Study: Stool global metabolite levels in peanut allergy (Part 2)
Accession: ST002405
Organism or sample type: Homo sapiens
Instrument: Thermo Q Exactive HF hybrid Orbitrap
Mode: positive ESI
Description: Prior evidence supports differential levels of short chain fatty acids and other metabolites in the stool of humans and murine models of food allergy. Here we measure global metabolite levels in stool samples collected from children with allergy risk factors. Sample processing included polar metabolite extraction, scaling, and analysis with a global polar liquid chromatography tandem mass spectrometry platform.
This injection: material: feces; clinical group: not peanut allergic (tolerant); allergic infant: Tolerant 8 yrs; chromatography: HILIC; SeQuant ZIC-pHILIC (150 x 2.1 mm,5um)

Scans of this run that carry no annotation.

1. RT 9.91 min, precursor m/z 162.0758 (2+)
55.055 14
56.059 5
57.034 10
58.066 8
59.074 6
60.082 100
61.085 6
85.029 42
98.061 11
102.064 7
102.092 36
103.040 76
103.065 11
116.071 8

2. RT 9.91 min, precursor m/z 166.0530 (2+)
56.050 30
74.024 100
74.061 2
75.027 31
77.482 2
84.045 2
102.056 18
107.874 2
120.081 6
124.048 2
148.039 2
149.027 19
153.290 2
166.053 33

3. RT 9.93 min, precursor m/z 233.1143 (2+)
61.029 2
68.050 2
95.061 12
108.069 9
109.076 2
122.084 4
123.055 3
137.071 8
150.079 2
151.087 2
179.082 6
197.092 6
215.103 13
233.113 100

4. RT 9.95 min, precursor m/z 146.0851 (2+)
60.082 49
87.045 100
100.076 1

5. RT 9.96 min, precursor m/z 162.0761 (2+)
55.055 18
56.058 9
57.034 9
58.066 10
60.082 100
61.085 6
85.029 37
98.061 15
102.064 8
102.092 31
103.039 71
103.065 14
116.071 12
144.066 6

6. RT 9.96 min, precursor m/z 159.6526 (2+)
55.055 80
58.066 5
59.050 20
60.082 100
83.050 19
101.060 100

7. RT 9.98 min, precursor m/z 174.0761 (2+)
55.055 12
82.066 32
128.071 100
174.076 30

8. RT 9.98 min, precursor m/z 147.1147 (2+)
60.082 54
61.085 39
87.045 84
88.048 100

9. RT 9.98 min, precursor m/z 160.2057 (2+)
55.055 100
58.066 6
59.050 26
60.082 96
83.050 26
101.060 99

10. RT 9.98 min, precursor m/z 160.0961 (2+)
55.055 81
58.066 4
59.050 23
60.082 96
83.050 21
101.060 100

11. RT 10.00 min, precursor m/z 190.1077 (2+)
55.055 25
59.050 6
60.081 3
70.066 2
83.050 6
85.029 3
90.056 16
98.097 15
101.060 34
126.091 54
144.102 34
154.086 5
172.097 6
190.107 100

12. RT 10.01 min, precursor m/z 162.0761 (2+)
55.055 19
57.034 9
58.066 8
60.082 100
85.029 36
98.060 21
102.055 10
102.064 11
102.092 36
103.039 73
103.064 24
116.071 21
144.065 11
162.077 14

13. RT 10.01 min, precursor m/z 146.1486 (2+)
60.082 59
87.045 100
96.216 1

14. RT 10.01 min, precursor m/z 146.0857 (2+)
60.082 48
87.045 100

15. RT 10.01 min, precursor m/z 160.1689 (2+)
55.055 95
58.066 5
59.050 23
60.082 95
83.050 22
101.060 100

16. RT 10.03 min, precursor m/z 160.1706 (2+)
55.055 33
59.050 8
60.082 72
83.050 12
101.060 100

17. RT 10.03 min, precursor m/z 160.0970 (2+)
55.055 89
58.066 4
59.050 21
60.082 93
83.050 22
101.060 100

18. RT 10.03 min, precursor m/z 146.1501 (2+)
58.066 2
60.082 53
87.045 100

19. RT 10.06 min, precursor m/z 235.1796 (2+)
58.066 6
86.097 100
102.056 1
235.181 49

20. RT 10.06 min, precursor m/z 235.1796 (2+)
58.066 6
86.097 100
102.056 1
235.181 46

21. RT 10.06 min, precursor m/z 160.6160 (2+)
55.055 71
56.058 73
59.050 20
60.053 14
60.082 92
61.079 8
61.085 52
83.050 13
84.053 20
101.060 64
102.063 100

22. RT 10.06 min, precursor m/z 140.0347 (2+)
76.606 1
76.633 1
76.638 2
80.078 2
83.760 1
86.349 1
87.702 1
87.795 1
94.029 4
96.464 1
96.571 1
112.040 79
121.768 1
140.034 100

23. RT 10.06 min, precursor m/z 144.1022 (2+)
58.066 31
59.074 13
77.245 2
77.251 2
77.265 2
77.938 2
79.055 4
80.737 2
81.070 13
96.222 2
98.061 6
109.065 7
127.075 11
144.102 100

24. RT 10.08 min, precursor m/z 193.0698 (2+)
59.050 1
61.012 5
63.007 29
70.688 1
77.422 1
77.501 1
77.933 1
79.055 1
80.245 1
80.960 1
83.049 1
97.065 2
147.084 1
193.069 100

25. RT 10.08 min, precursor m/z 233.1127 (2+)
95.061 11
108.069 8
121.076 1
122.084 4
123.056 3
124.064 1
137.071 7
150.079 2
151.087 1
155.081 1
179.082 4
197.092 6
215.103 11
233.113 100

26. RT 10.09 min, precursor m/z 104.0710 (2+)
58.066 100
64.410 1
76.598 2
80.054 1
80.059 2
80.111 1
83.717 1
83.736 1
86.061 2
86.356 1
87.651 1
87.678 1
91.905 1
104.071 9

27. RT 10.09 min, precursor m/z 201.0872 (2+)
83.061 6
84.081 1
84.519 1
95.061 6
107.061 2
109.077 4
125.071 1
129.066 1
131.199 1
137.070 2
153.066 12
155.081 1
183.077 10
201.087 100

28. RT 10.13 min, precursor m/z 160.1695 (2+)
55.055 100
58.066 6
59.050 24
60.082 96
83.050 24
101.060 100

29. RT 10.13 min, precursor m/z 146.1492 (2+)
58.066 1
60.082 55
87.045 100

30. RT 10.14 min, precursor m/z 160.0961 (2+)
55.055 79
58.066 3
59.050 19
60.082 90
83.050 20
101.060 100

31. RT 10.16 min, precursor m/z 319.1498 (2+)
56.050 3
57.058 2
83.061 2
126.066 4
132.045 3
148.040 2
150.055 5
151.062 3
203.083 3
231.076 3
259.119 3
277.130 42
302.125 21
319.151 100

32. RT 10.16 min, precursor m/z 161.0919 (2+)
55.055 57
56.058 57
59.050 16
60.054 10
60.082 82
61.085 50
83.050 12
84.045 9
84.053 20
101.060 60
102.056 51
102.064 100

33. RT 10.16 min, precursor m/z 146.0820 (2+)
60.082 58
87.045 100
100.076 2

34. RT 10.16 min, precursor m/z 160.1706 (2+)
55.055 88
59.050 22
60.082 92
83.050 21
101.060 100

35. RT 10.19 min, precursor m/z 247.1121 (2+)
71.061 1
72.081 1
84.081 2
90.056 4
91.059 2
124.087 2
132.077 5
133.081 4
183.112 2
185.076 1
186.087 1
187.091 5
229.100 3
247.111 100

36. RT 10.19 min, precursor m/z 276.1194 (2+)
68.050 2
70.066 3
87.056 3
90.056 3
98.060 2
114.067 35
132.077 3
170.056 3
192.077 8
210.087 18
222.087 5
240.098 12
258.108 13
276.118 100

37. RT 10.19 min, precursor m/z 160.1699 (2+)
55.055 58
59.050 12
60.082 82
83.050 15
101.060 100

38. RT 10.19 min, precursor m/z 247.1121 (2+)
70.066 1
71.061 1
72.082 1
84.081 2
87.056 2
90.056 4
91.059 2
124.087 3
132.077 6
133.081 4
186.087 1
187.091 4
229.099 3
247.111 100

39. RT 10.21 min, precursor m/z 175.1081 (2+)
56.050 1
70.066 55
84.081 13
112.076 100
116.071 7
129.074 3
129.102 9
130.086 1
158.081 3
175.107 27

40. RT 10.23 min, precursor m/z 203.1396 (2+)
56.050 4
57.034 6
70.066 5
84.082 100
98.097 2
129.103 69
129.139 2
130.087 21
140.107 9
147.113 20
167.118 9
185.129 9
186.112 6
203.139 67

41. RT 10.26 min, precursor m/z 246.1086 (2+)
71.061 2
87.056 2
90.056 7
132.077 11
140.082 2
184.072 1
186.087 7
228.098 4
246.109 100

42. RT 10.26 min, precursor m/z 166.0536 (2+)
56.050 29
73.066 2
74.024 100
74.061 3
75.027 24
76.706 2
76.711 2
80.153 3
80.159 3
102.056 19
120.081 13
149.015 2
149.027 19
166.053 29

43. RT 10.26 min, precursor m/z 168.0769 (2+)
68.050 3
74.024 1
80.050 3
81.045 2
95.061 100
107.061 1
122.072 1
124.087 8
168.077 97

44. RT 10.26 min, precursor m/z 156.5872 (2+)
72.045 10
95.061 10
96.069 18
109.076 49
112.556 17
121.069 15
124.087 11
126.103 13
153.066 9
170.093 33
197.140 9
212.103 8
224.102 7
241.130 100

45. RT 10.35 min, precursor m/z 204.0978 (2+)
56.050 4
68.050 5
84.045 41
84.081 5
85.085 5
102.056 11
114.067 100
130.050 59
140.070 4
144.065 4
148.060 23
158.081 14
186.073 6
204.098 31

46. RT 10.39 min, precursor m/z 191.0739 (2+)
61.012 29
77.853 1
77.943 1
77.989 1
77.994 1
79.055 1
81.523 1
83.050 2
85.231 1
96.228 1
97.065 2
105.037 1
107.879 1
191.074 100

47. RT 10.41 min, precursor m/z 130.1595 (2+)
57.071 15
73.991 2
74.097 16
77.242 4
80.708 2
80.713 2
84.045 2
84.082 38
84.445 2
84.471 2
84.524 2
88.312 2
88.395 2
130.159 100

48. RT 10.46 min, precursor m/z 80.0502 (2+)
53.039 2
80.050 100

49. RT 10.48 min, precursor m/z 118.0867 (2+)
55.055 2
69.034 13
71.050 2
72.082 22
82.066 5
87.045 100
100.076 43
118.087 29

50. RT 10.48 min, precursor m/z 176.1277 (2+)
68.050 3
69.034 10
70.066 36
72.045 2
86.061 4
87.045 87
90.056 24
98.061 93
116.071 100
130.086 1
140.071 51
158.082 4
176.128 20

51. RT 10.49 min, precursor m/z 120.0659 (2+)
56.050 3
74.061 100
74.111 2
74.132 2
77.356 1
77.377 1
77.428 2
77.464 2
80.854 2
80.869 1
80.909 1
84.572 1
88.040 6
120.066 11

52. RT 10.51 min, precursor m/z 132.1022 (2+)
55.055 51
58.066 4
59.050 11
69.071 20
70.066 74
83.050 20
86.061 14
86.097 44
97.066 5
101.060 100
114.056 5
114.092 74
115.076 11
132.102 96

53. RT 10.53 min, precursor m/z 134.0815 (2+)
56.050 20
70.066 3
74.061 100
76.993 3
80.357 2
80.424 2
84.045 7
88.077 13
98.061 3
98.097 7
107.878 2
116.071 7
132.432 2
134.081 43

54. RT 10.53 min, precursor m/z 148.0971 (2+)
62.061 20
69.034 11
70.993 4
77.303 5
77.937 5
80.771 4
84.081 15
84.493 4
85.065 5
87.045 75
102.092 5
112.076 53
130.086 18
148.097 100

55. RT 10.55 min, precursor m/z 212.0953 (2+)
58.066 5
59.050 1
72.082 4
88.076 1
90.092 3
123.011 3
168.070 1
212.095 100

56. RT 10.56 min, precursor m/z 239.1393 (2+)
56.050 4
67.055 4
83.940 1
84.081 60
85.065 1
91.055 1
105.071 1
110.060 38
120.058 5
130.087 29
193.134 1
194.081 17
194.118 4
239.139 100

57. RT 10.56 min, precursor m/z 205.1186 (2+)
55.055 10
74.024 8
82.066 38
84.081 7
88.040 8
100.076 10
114.067 8
115.070 11
128.071 35
141.102 58
142.086 19
170.082 18
187.108 100
205.120 9

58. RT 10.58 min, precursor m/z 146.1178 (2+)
55.055 4
60.082 23
74.643 1
74.676 1
74.681 1
81.423 1
82.066 9
87.045 42
89.188 1
96.215 1
100.076 12
128.071 4
146.118 100
154.421 1

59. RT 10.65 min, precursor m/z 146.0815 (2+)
55.055 14
60.082 52
72.082 2
73.968 2
77.218 3
77.334 2
82.066 36
84.396 3
87.045 100
96.223 3
100.076 41
121.777 2
128.071 20
146.081 61

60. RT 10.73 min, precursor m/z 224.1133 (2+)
62.061 4
65.039 2
69.034 1
70.066 1
111.045 2
117.055 2
121.029 50
160.097 1
165.055 100
178.050 1
178.107 5
206.102 2
224.112 18

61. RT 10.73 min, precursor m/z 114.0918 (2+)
68.050 6
69.071 6
70.066 14
77.168 1
77.222 2
77.288 2
77.311 1
79.055 6
84.478 2
96.081 5
97.065 2
114.092 100
131.425 2
131.435 2

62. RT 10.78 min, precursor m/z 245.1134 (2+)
70.066 1
110.061 2
116.071 2
137.071 8
138.055 2
149.071 1
150.079 4
153.066 1
155.082 2
184.085 1
186.100 5
227.103 2
230.089 5
245.113 100

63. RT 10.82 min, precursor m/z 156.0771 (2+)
56.050 2
81.046 2
82.053 4
83.061 15
93.045 9
95.061 6
96.056 2
110.072 100
138.066 4
156.077 39

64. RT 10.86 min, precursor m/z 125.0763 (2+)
60.057 64
78.068 100
84.021 1
84.148 1
89.056 4
107.066 31
125.076 10

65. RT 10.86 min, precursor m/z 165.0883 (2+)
60.057 3
65.040 1
73.061 1
87.053 2
88.061 5
89.069 16
100.056 9
102.072 6
118.080 100
121.029 19
165.088 46

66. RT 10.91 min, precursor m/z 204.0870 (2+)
55.019 9
70.066 8
84.082 8
86.061 31
98.061 40
114.066 7
131.090 8
140.071 23
144.066 100
158.081 16
162.076 9
168.065 30
186.076 25
204.087 13

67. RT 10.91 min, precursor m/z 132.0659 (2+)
55.055 10
68.050 37
69.071 6
70.066 11
72.045 7
85.029 3
86.061 100
86.097 21
90.056 15
101.060 15
107.871 3
114.055 3
114.092 15
132.066 68

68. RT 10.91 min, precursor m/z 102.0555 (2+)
56.050 100
76.517 2
76.699 3
80.145 2
80.150 3
83.651 2
83.661 3
83.667 3
83.705 2
83.800 3
83.806 3
83.834 2
84.045 7
102.055 19

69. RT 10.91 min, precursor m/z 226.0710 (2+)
76.513 1
77.937 2
84.081 4
87.045 23
110.061 4
112.040 27
122.032 2
123.034 2
140.034 100
166.057 2
167.061 9
180.064 8
208.061 4
226.070 32

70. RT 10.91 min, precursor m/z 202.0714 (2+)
55.019 3
68.050 24
84.045 25
86.097 12
93.070 3
96.045 3
114.056 22
120.081 20
142.050 57
152.925 3
156.066 3
184.061 100
184.097 31
202.074 11

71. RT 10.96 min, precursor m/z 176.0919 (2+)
68.050 7
69.034 5
70.066 8
82.066 8
84.082 4
87.045 12
94.066 6
98.061 15
112.076 19
116.071 14
130.087 11
140.071 13
158.081 28
176.092 100

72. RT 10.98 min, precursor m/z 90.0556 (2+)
54.123 7
58.929 8
58.932 8
72.082 100
73.884 9
77.197 7
77.209 8
80.666 7
80.830 7
84.325 8
86.358 9
90.055 55
92.673 8
107.874 10

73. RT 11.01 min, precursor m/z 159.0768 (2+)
56.050 1
60.045 1
72.045 8
83.061 17
84.045 7
84.081 3
95.061 2
96.045 2
100.040 1
102.092 1
113.071 26
117.066 1
129.595 2
159.077 100

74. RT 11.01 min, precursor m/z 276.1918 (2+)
58.066 13
70.066 16
72.082 10
87.056 11
90.056 30
97.029 12
102.092 100
114.067 19
132.077 31
170.056 13
186.088 12
258.107 32
258.134 20
276.191 76

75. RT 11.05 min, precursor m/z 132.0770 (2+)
58.066 2
68.050 38
70.066 2
72.045 2
80.238 1
86.061 100
86.097 11
87.056 2
90.056 69
101.060 1
114.056 2
114.092 4
115.075 1
132.077 60

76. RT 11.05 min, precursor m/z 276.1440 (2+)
58.066 15
70.066 18
72.081 9
87.056 10
90.056 25
102.092 100
114.067 17
120.081 8
132.077 28
170.056 11
186.087 12
258.108 29
258.134 25
276.145 90

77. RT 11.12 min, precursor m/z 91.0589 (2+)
68.413 60
71.218 56
71.297 83
74.362 69
74.367 65
77.544 71
77.582 77
77.628 81
77.634 54
84.752 55
88.784 56
91.059 100
93.086 61
93.124 71

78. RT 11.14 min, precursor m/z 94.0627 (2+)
54.123 14
58.932 17
68.075 12
70.962 14
74.213 12
77.239 14
77.475 15
77.611 15
80.805 14
88.215 16
88.355 14
94.062 100
96.222 14
107.874 18

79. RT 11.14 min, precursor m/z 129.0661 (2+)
56.050 4
83.061 100
129.066 41

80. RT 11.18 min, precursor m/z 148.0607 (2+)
70.030 6
74.007 2
77.276 2
77.292 2
77.948 2
80.766 2
84.045 2
84.389 2
88.040 100
92.717 2
119.500 2
130.087 5
148.060 11
154.699 2

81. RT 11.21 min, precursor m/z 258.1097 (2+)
60.082 6
70.066 4
70.692 1
71.074 5
77.270 1
80.779 1
86.097 16
86.361 1
98.985 8
104.108 100
125.000 15
184.074 5
240.095 1
258.110 60

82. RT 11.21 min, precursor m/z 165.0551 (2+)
60.057 3
65.039 5
73.061 1
87.053 2
88.061 5
89.069 16
100.056 10
102.072 7
111.044 3
118.080 100
121.029 51
121.040 7
165.055 90

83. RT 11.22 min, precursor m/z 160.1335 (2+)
55.055 17
59.050 3
60.082 16
71.005 2
72.082 2
77.379 2
83.050 5
101.060 17
114.055 3
114.075 2
131.269 2
142.087 5
153.110 2
160.133 100

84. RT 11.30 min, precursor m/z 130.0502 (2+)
56.050 5
83.061 2
84.045 100
84.081 14
130.050 24

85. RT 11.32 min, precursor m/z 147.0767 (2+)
55.056 2
56.050 7
64.928 5
77.221 3
80.688 2
84.045 100
84.400 2
88.040 3
88.367 2
101.072 7
107.880 2
123.965 12
130.050 86
147.077 11

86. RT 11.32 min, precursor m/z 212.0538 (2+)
58.066 49
59.050 7
70.066 6
72.082 32
88.076 12
90.092 25
112.040 25
123.011 32
140.034 28
168.069 11
212.055 100

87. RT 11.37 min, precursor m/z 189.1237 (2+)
56.050 4
67.055 4
72.082 5
84.081 100
101.108 3
126.091 9
129.102 62
130.087 17
147.113 15
153.102 6
154.087 4
171.113 8
172.097 19
189.124 62

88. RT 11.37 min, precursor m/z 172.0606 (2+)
56.050 4
84.045 64
85.048 1
86.061 4
102.055 17
126.055 4
130.050 100
131.054 3
144.066 3
154.050 5
172.060 5

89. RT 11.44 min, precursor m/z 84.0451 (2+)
56.050 40
65.461 3
68.162 3
71.032 3
74.071 3
74.084 3
74.089 3
74.193 3
77.342 4
80.814 3
80.819 3
84.045 100
92.772 2
96.222 2

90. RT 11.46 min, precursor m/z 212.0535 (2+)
58.066 61
59.050 9
72.082 42
88.076 15
90.092 34
112.040 19
123.011 30
140.034 21
168.069 11
194.045 8
212.055 100

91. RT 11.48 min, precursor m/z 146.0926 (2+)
60.056 8
60.082 4
69.034 4
80.767 1
82.066 1
86.061 29
87.045 45
96.227 1
104.071 12
111.056 5
128.071 1
128.082 7
129.066 2
146.093 100
